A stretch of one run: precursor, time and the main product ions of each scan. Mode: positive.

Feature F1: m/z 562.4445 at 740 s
#mz	INTENSITY
74.097	13
144.053	7
173.132	6
250.717	5
513.652	6
562.447	100

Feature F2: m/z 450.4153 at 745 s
#mz	INTENSITY
57.071	9
74.097	100
74.879	5
181.119	6
217.124	26
217.149	16
370.302	11

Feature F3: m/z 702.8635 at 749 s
#mz	INTENSITY
74.097	7
90.977	60
140.855	5
158.964	51
217.209	11
217.235	16
226.952	100
251.040	6
303.333	8

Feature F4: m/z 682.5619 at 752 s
#mz	INTENSITY
55.018	6
58.066	11
64.978	6
66.072	6
74.097	5
100.113	12
144.103	8
215.145	5
474.378	10
480.662	5
546.663	5
682.561	100

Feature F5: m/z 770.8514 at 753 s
#mz	INTENSITY
74.097	6
90.977	49
131.153	6
158.964	45
226.952	100
303.327	8
362.924	8
500.509	5

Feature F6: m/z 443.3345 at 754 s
#mz	INTENSITY
74.097	3
80.873	2
97.057	3
130.080	2
185.030	11
303.329	4
443.336	100

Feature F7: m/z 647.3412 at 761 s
#mz	INTENSITY
74.097	4
140.076	3
142.938	4
527.391	21
647.341	100

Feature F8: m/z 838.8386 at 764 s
#mz	INTENSITY
74.097	13
90.977	51
123.885	5
158.964	51
226.952	100
255.214	6
278.345	6
362.927	26

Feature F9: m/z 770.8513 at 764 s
#mz	INTENSITY
70.910	3
90.977	48
114.151	3
158.964	52
218.279	9
226.952	100
226.976	7
289.873	3
297.206	3
303.321	4
362.925	6
744.166	3

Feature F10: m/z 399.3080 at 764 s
#mz	INTENSITY
59.949	5
216.805	35
303.331	10
399.309	100

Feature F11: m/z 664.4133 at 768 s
#mz	INTENSITY
63.040	4
77.109	5
155.820	4
217.756	10
303.327	10
321.765	4
356.217	78
596.426	100

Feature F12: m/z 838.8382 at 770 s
#mz	INTENSITY
90.977	41
158.964	48
192.872	5
216.852	37
226.952	100
303.337	9
362.926	20
442.188	6
583.000	5
611.591	5

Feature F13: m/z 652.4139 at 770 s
#mz	INTENSITY
64.935	4
74.097	10
271.032	6
342.201	84
457.395	5
509.612	4
584.427	100

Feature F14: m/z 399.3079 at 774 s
#mz	INTENSITY
72.954	5
74.097	7
83.990	4
106.952	4
217.786	14
217.811	7
303.341	6
327.658	4
391.220	4
399.309	100

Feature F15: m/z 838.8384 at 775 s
#mz	INTENSITY
66.982	3
74.097	8
90.977	56
92.066	4
92.073	4
158.964	46
219.067	4
226.952	100
294.937	4
307.245	4
362.924	15
430.051	5
430.911	7
513.253	4
607.148	4

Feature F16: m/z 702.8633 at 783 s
#mz	INTENSITY
74.097	3
90.977	73
103.891	2
106.980	2
158.964	64
226.952	100
265.963	2
269.165	2
362.925	5

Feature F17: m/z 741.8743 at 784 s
#mz	INTENSITY
62.982	12
65.920	5
90.977	66
129.988	100
158.964	51
179.023	5
197.975	32
226.951	66
265.962	86
303.326	15

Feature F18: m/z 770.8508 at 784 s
#mz	INTENSITY
65.925	2
74.097	3
90.977	55
158.964	49
226.951	100
294.938	3
303.338	6
362.925	7

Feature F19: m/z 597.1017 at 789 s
#mz	INTENSITY
74.097	2
80.948	13
90.977	9
142.939	16
164.921	100
222.882	2
303.321	3
333.239	2
355.221	33
391.198	20
413.181	4
435.178	4
457.162	3
471.157	2
493.139	2

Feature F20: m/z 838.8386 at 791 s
#mz	INTENSITY
74.097	5
83.907	4
90.977	43
158.964	52
196.246	3
226.926	6
226.952	100
294.938	6
300.869	3
303.331	9
362.927	22
430.910	4
561.916	4

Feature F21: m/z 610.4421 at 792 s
#mz	INTENSITY
74.097	11
224.771	5
282.279	10
370.232	100
610.442	70

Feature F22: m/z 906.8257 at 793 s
#mz	INTENSITY
90.977	39
158.964	42
163.087	4
216.775	28
226.952	100
294.940	5
303.343	6
362.926	20
383.404	4
430.914	8

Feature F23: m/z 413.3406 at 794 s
#mz	INTENSITY
57.071	6
74.097	100
84.049	4
303.325	11

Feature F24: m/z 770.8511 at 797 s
#mz	INTENSITY
90.977	72
158.964	59
222.246	2
226.951	100
265.964	2
294.938	3
303.332	6
341.192	2
362.925	8

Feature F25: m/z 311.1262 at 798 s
#mz	INTENSITY
142.939	100
219.808	11
303.332	5
311.126	47

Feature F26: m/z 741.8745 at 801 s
#mz	INTENSITY
59.916	5
62.982	11
73.007	4
90.977	68
129.988	100
158.964	57
197.975	29
198.957	6
202.071	5
214.047	5
226.952	79
265.962	90
401.934	5

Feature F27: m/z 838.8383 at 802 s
#mz	INTENSITY
74.097	3
83.089	3
90.977	55
158.964	56
176.026	3
189.172	3
226.926	6
226.951	100
260.161	3
294.940	5
303.332	3
362.926	19
430.913	6

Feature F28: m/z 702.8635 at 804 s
#mz	INTENSITY
90.091	2
90.977	66
129.987	2
146.808	2
158.964	55
218.276	6
226.951	100
294.939	3
303.325	2
362.926	3

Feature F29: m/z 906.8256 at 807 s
#mz	INTENSITY
68.987	5
90.977	32
95.992	4
158.964	43
162.909	4
226.952	100
294.940	6
362.926	18
430.911	8
475.119	4
676.720	6

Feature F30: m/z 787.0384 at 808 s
#mz	INTENSITY
90.977	25
142.939	11
150.077	3
158.965	11
226.951	11
303.325	5
311.126	100
379.114	38
447.100	22
714.359	4

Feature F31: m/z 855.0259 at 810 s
#mz	INTENSITY
74.097	4
90.977	26
142.938	11
158.964	12
218.107	4
226.951	14
311.126	100
311.165	3
379.114	22
447.101	23
827.682	4

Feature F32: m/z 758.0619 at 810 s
#mz	INTENSITY
62.982	9
74.097	6
90.977	12
121.057	5
129.988	29
142.939	14
158.964	8
197.974	6
265.961	9
303.334	9
311.126	100
379.113	22
418.124	8
650.718	5

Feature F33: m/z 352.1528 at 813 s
#mz	INTENSITY
73.033	3
74.097	3
107.037	3
110.104	3
142.939	94
216.970	20
303.331	5
311.085	5
311.126	100
352.150	4

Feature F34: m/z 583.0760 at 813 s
#mz	INTENSITY
74.097	4
90.977	26
142.939	25
158.964	10
216.910	19
303.340	5
311.085	6
311.126	100
311.159	2
352.154	4
379.114	12

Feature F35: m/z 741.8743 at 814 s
#mz	INTENSITY
62.982	14
90.977	69
129.988	100
158.964	54
197.974	31
226.951	68
265.962	93
284.174	6
303.321	8
580.364	6

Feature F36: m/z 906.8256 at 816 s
#mz	INTENSITY
74.097	5
90.977	44
128.908	4
158.964	45
190.793	4
219.802	14
226.952	100
289.351	4
294.940	6
362.924	20
430.915	9

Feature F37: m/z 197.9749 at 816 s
#mz	INTENSITY
62.982	100
83.086	4
85.998	12
90.977	11
129.988	75
142.159	31

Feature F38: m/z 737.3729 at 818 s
#mz	INTENSITY
74.097	13
81.928	3
217.998	14
303.335	5
537.264	3
617.422	25
721.844	3
737.373	100

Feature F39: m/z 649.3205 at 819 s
#mz	INTENSITY
54.921	2
74.097	2
121.985	2
142.938	2
146.871	2
239.973	2
303.330	3
309.676	2
462.386	3
529.370	25
583.180	2
649.323	100

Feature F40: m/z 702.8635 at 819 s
#mz	INTENSITY
89.060	2
90.977	75
129.988	2
158.964	64
226.951	100
303.339	4
305.724	2
362.927	6

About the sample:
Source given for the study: environmental samples
MS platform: Q Exactive HF
Preparation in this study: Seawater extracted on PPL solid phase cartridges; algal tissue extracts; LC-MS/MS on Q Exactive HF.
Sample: material: seawater dissolved organic matter; setting: kelp forest site 2; extract: PPL solid phase extraction; water position: Mid_water
Title: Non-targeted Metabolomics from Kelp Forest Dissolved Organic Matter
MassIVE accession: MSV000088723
